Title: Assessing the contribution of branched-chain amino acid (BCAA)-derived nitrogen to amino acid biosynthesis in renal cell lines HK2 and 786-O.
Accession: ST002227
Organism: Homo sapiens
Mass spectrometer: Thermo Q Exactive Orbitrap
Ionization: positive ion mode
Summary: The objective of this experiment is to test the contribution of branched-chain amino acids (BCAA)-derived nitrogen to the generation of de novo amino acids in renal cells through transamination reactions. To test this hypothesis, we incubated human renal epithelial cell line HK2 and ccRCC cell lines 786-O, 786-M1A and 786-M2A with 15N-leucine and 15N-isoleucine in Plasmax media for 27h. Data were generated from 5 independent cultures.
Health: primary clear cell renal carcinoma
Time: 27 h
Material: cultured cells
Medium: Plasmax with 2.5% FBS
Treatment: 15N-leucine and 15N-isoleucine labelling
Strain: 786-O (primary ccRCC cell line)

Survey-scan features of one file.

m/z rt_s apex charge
137.063 830 9.3e5 -
137.113 830 9.3e5 -
137.058 830 5.5e5 -
137.060 830 5.2e5 -
137.024 830 4.9e5 -
185.626 830 1.2e5 -
137.090 831 8.4e5 -
137.081 831 6.0e5 -
716.136 831 4.7e5 -
137.049 831 3.7e5 -
93.056 831 3.2e5 -
185.183 831 2.9e5 -
484.973 831 2.4e5 -
129.127 831 1.7e5 -
369.248 833 1.3e6 1
101.071 833 1.2e6 -
306.293 833 3.9e5 -
156.138 833 3.6e5 -
128.118 833 2.4e5 -
133.076 833 2.0e5 -
185.128 834 7.9e5 -
244.237 834 5.2e5 -
502.000 834 4.3e5 1
250.037 834 3.2e5 -
310.234 834 2.3e5 -
716.470 834 2.1e5 -
277.094 834 1.9e5 -
706.364 834 1.7e5 -
707.647 834 1.4e5 -
111.055 834 1.4e5 -
404.846 834 1.4e5 -
88.050 834 1.3e5 -
298.186 835 9.0e5 1
88.075 835 8.6e5 -
94.065 835 6.8e5 -
715.719 835 5.3e5 3
715.636 835 3.6e5 3
179.128 835 3.5e5 -
621.691 835 2.7e5 -
151.032 835 2.0e5 -
106.028 835 1.6e5 -
306.870 835 1.4e5 -
102.091 836 7.9e5 -
93.056 836 3.9e5 -
710.075 836 3.9e5 -
621.940 836 2.9e5 -
287.243 836 2.5e5 -
137.115 838 8.5e5 -
622.314 838 3.3e5 -
110.060 838 2.6e5 -
714.640 838 2.4e5 -
220.181 838 2.3e5 -
138.056 838 1.4e5 -
408.367 838 1.3e5 -
661.278 839 4.8e5 -
715.552 839 2.1e5 -
357.248 840 4.9e5 -
716.303 840 3.8e5 -
137.117 840 3.3e5 -
212.083 840 1.9e5 -
193.659 840 1.5e5 -
710.502 841 3.6e5 -
618.568 841 2.5e5 -
709.644 841 1.6e5 -
104.107 841 1.1e5 -
150.026 841 1.1e5 -
78.033 841 1.1e5 -
598.065 843 3.0e5 1
661.050 843 1.9e5 -
290.262 843 1.8e5 -
405.007 843 1.5e5 -
203.006 843 1.1e5 -
98.984 844 9.0e5 -
706.791 844 2.2e5 -
139.049 844 1.8e5 -
193.094 844 1.6e5 -
140.997 844 1.1e5 -
422.034 844 1.0e5 -
154.138 845 3.9e5 -
170.096 845 1.2e5 -
452.393 845 1.1e5 -
190.957 845 1.0e5 -
289.259 846 1.0e6 -
307.269 846 8.4e5 1
185.164 846 3.9e5 -
711.214 846 2.4e5 -
438.377 846 1.8e5 -
716.468 846 1.7e5 -
400.243 846 1.7e5 -
144.125 846 1.4e5 -
155.106 846 1.3e5 -
212.126 846 1.2e5 -
88.050 846 1.2e5 -
164.929 848 3.6e5 -
706.508 848 1.4e5 -
180.101 848 1.1e5 -
111.055 848 1.0e5 -
145.133 849 1.9e5 -
284.888 849 1.7e5 -
398.212 850 3.1e5 -
619.318 850 1.2e5 -
230.222 852 2.3e5 -
217.949 852 1.6e5 -
405.198 853 1.4e5 -
173.081 853 1.3e5 -
146.141 854 9.6e5 -
115.615 854 1.9e5 -
707.506 854 1.5e5 -
714.721 854 1.2e5 -
611.182 854 1.1e5 -
711.357 854 1.1e5 -
618.196 854 1.1e5 -
176.989 854 1.0e5 -
150.037 854 1.0e5 -
570.455 854 1.0e5 -
279.158 856 5.5e5 -
715.802 856 2.9e5 -
243.157 856 1.8e5 -
146.642 856 1.4e5 -
169.169 856 1.4e5 -
257.148 856 1.2e5 -
622.189 856 1.1e5 -
621.316 858 1.9e5 2
117.067 858 1.2e5 -
115.086 859 7.4e5 -
538.161 859 1.2e5 -
134.094 861 4.1e5 -
618.444 861 1.1e5 -
117.067 862 1.3e5 -
255.097 863 2.7e5 -
483.990 865 2.5e5 -
166.097 866 1.2e5 -
127.086 867 1.4e5 -
116.107 867 1.1e5 -
157.169 869 1.3e6 -
144.101 869 1.2e6 1
98.984 869 8.4e5 -
189.134 869 2.0e5 -
711.214 869 1.4e5 -
617.946 869 1.1e5 -
239.931 870 1.5e5 -
279.154 874 6.0e5 -
175.143 874 2.3e5 -
618.196 874 1.5e5 -
706.934 874 1.3e5 -
621.189 875 1.2e5 -
617.820 875 1.1e5 -
275.103 880 1.2e5 -
344.057 882 3.7e5 -
304.065 882 1.6e5 -
139.050 882 1.4e5 -
323.071 883 4.4e5 -
709.789 883 2.0e5 -
240.170 883 1.0e5 -
212.126 884 1.0e5 -
715.968 886 1.3e5 -
112.050 887 3.8e5 -
128.107 888 1.0e5 -
216.631 889 2.2e5 -
275.207 889 1.2e5 -
103.123 891 3.7e5 -
139.050 891 1.7e5 -
164.136 891 1.1e5 -
80.049 891 1.0e5 -
188.175 892 4.4e5 -
710.217 894 2.2e5 -
282.184 896 2.2e5 -
280.163 896 1.6e5 -
142.086 896 1.1e5 -
275.257 897 1.3e5 -
98.984 899 8.0e5 -
621.940 899 1.2e5 -
98.984 903 8.3e5 -
158.173 903 1.6e5 -
619.193 903 1.1e5 -
166.064 904 1.4e5 -
618.196 904 1.0e5 -
212.084 905 2.0e5 -
260.879 905 1.7e5 -
710.359 905 1.1e5 -
98.984 912 8.3e5 -
128.070 912 3.4e5 -
84.080 912 3.2e5 -
129.102 912 1.9e5 -
304.270 912 1.2e5 -
260.221 913 1.6e5 -
358.199 914 2.2e5 -
169.094 916 2.3e5 -
212.105 916 1.8e5 -
618.568 917 1.6e5 -
139.050 918 1.4e5 -
711.073 918 1.2e5 -
212.127 918 1.1e5 -
523.996 920 1.1e5 -
145.108 921 1.3e5 -
139.050 922 1.5e5 -
619.193 924 1.1e5 -
158.096 926 1.3e5 -
710.502 929 1.2e5 -
320.242 930 2.5e5 -
164.066 934 8.0e5 -
190.049 935 1.7e5 -
709.931 938 1.0e5 -
618.445 939 1.2e5 -
98.984 942 8.3e5 -
180.044 942 7.5e5 -
116.001 942 1.3e5 -
123.040 943 8.1e5 -
706.933 943 1.2e5 -
252.162 944 2.5e5 -
156.101 946 1.1e5 -
215.023 947 1.1e5 -
165.067 948 1.1e5 -
189.134 950 5.1e5 -
227.102 953 1.5e5 -
98.984 955 8.4e5 -
139.050 957 1.6e5 -
143.117 959 2.1e5 -
238.897 959 1.5e5 -
205.085 964 1.0e5 -
157.028 966 2.2e5 -
256.165 966 2.1e5 -
90.104 967 4.3e5 -
98.984 970 8.9e5 -
710.929 970 1.3e5 -
619.069 970 1.1e5 -
129.138 971 2.2e5 -
141.050 974 2.2e5 -
141.090 974 1.5e5 -
710.501 974 1.0e5 -
191.194 975 2.1e5 -
139.050 975 1.3e5 -
219.189 978 1.9e5 -
117.091 978 1.0e5 -
88.075 979 1.0e6 -
306.253 979 2.2e5 -
109.101 982 1.3e5 -
203.113 982 1.3e5 -
279.158 983 5.8e5 -
332.998 984 4.4e5 -
139.050 984 1.5e5 -
198.112 984 1.2e5 -
98.984 986 9.4e5 -
202.191 986 7.3e5 -
170.117 986 2.0e5 -
230.222 988 2.6e5 -
124.041 988 1.2e5 -
241.154 989 8.9e5 -
346.030 989 4.2e5 -
253.179 989 2.7e5 -
284.196 989 1.2e5 -
344.033 991 4.1e5 -
289.259 991 3.3e5 1
212.086 991 1.7e5 -
146.165 992 6.5e5 -
215.163 992 1.5e5 -
291.274 993 1.1e6 -
98.984 993 9.2e5 -
151.111 993 1.1e5 -
145.653 994 4.1e5 -
236.112 994 2.5e5 -
166.046 994 1.2e5 -
139.050 996 1.6e5 -
344.226 996 1.2e5 -
217.106 997 6.7e5 -
174.991 997 2.7e5 -
116.081 997 1.3e5 -
89.059 997 1.1e5 -
290.298 998 4.4e5 -
143.154 998 3.8e5 -
115.127 998 2.5e5 -
223.096 998 1.9e5 -
292.277 998 1.7e5 -
97.991 1000 1.2e6 -
149.023 1000 8.0e5 -
88.112 1000 2.3e5 -
129.612 1000 1.4e5 -
710.786 1001 1.5e5 -
98.984 1002 9.0e5 -
374.061 1003 1.4e5 -
220.177 1005 1.1e5 -
101.071 1006 7.6e5 -
160.180 1006 2.8e5 -
160.096 1009 1.0e5 -
140.997 1011 1.4e5 -
127.111 1011 1.1e5 -
618.818 1013 1.8e5 -
143.106 1013 1.2e5 -
236.148 1013 1.1e5 -
202.180 1014 2.2e5 -
618.943 1014 1.1e5 -
332.278 1015 1.6e5 -
139.050 1018 1.3e5 -
332.004 1019 4.0e5 -
372.064 1019 1.5e5 -
348.027 1020 1.5e5 -
85.051 1020 1.3e5 -
618.694 1020 1.3e5 -
172.132 1020 1.2e5 -
188.127 1020 1.1e5 -
223.049 1020 1.0e5 -
98.984 1021 8.5e5 -
234.133 1021 2.3e5 -
203.222 1021 1.8e5 -
154.086 1027 1.0e5 -
100.112 1028 1.0e6 -
212.086 1028 1.8e5 -
159.065 1028 1.4e5 -
250.999 1029 1.2e6 1
325.176 1029 1.2e5 -
140.021 1030 1.4e5 -
182.023 1033 4.2e5 -
232.039 1033 1.2e5 -
98.984 1034 7.8e5 -
112.120 1034 2.2e5 -
250.050 1036 9.2e5 -
143.039 1036 3.8e5 -
121.966 1037 1.2e5 -
98.984 1040 8.1e5 -
228.006 1040 1.3e5 -
137.983 1041 5.0e5 -
177.054 1041 3.0e5 -
316.187 1041 2.4e5 1
236.072 1041 2.1e5 -
142.948 1042 5.3e5 -
256.058 1042 5.2e5 -
203.955 1042 5.0e5 -
216.066 1042 4.9e5 -
96.957 1042 3.2e5 -
296.050 1042 2.6e5 -
122.006 1042 1.3e5 -
208.001 1042 1.3e5 -
177.976 1042 1.1e5 -
162.928 1043 7.0e5 -
136.949 1043 5.5e5 -
186.943 1043 4.0e5 -
252.024 1043 3.3e5 -
199.093 1043 1.2e5 -
164.929 1044 7.6e5 -
140.971 1044 3.9e5 -
235.079 1044 3.8e5 -
226.936 1044 3.1e5 -
253.058 1044 2.9e5 -
180.963 1044 2.6e5 -
350.229 1044 2.5e5 -
352.983 1044 2.2e5 -
204.922 1044 2.0e5 -
120.972 1044 1.5e5 -
440.827 1044 1.1e5 -
226.904 1046 4.3e5 -
228.243 1046 3.5e5 -
213.109 1046 1.5e5 -
484.894 1046 1.4e5 -
229.140 1046 1.2e5 -
128.967 1047 1.3e6 -
128.913 1047 8.6e5 -
374.856 1047 6.8e5 -
215.124 1047 6.3e5 -
166.974 1047 5.4e5 -
480.820 1047 2.4e5 -
352.874 1047 2.2e5 -
254.932 1047 1.9e5 -
243.119 1047 1.5e5 -
268.892 1048 1.2e6 -
308.884 1048 1.0e6 -
350.986 1048 7.1e5 1
348.989 1048 6.2e5 -
186.911 1048 4.8e5 -
242.913 1048 4.7e5 -
273.166 1048 3.4e5 -
227.124 1048 3.1e5 -
448.848 1048 2.9e5 -
234.953 1048 2.6e5 -
426.867 1048 2.4e5 -
236.932 1048 2.1e5 -
488.841 1048 2.0e5 -
168.967 1048 1.8e5 -
586.783 1048 1.6e5 -
169.979 1050 1.2e6 -
297.920 1050 7.5e5 -
128.994 1050 7.3e5 -
674.836 1050 6.5e5 -
601.845 1050 5.5e5 -
152.948 1050 3.8e5 -
298.921 1050 3.7e5 -
292.907 1050 2.8e5 -
454.841 1050 1.9e5 -
235.014 1050 1.8e5 -
687.800 1050 1.7e5 -
211.951 1050 1.0e5 -
348.877 1050 1.0e5 -
106.971 1051 1.1e6 -
102.974 1051 6.2e5 -
643.836 1051 5.6e5 -
157.083 1051 5.4e5 -
612.836 1051 5.0e5 -
698.763 1051 4.7e5 -
266.896 1051 3.4e5 -
665.818 1051 3.3e5 -
623.826 1051 3.3e5 -
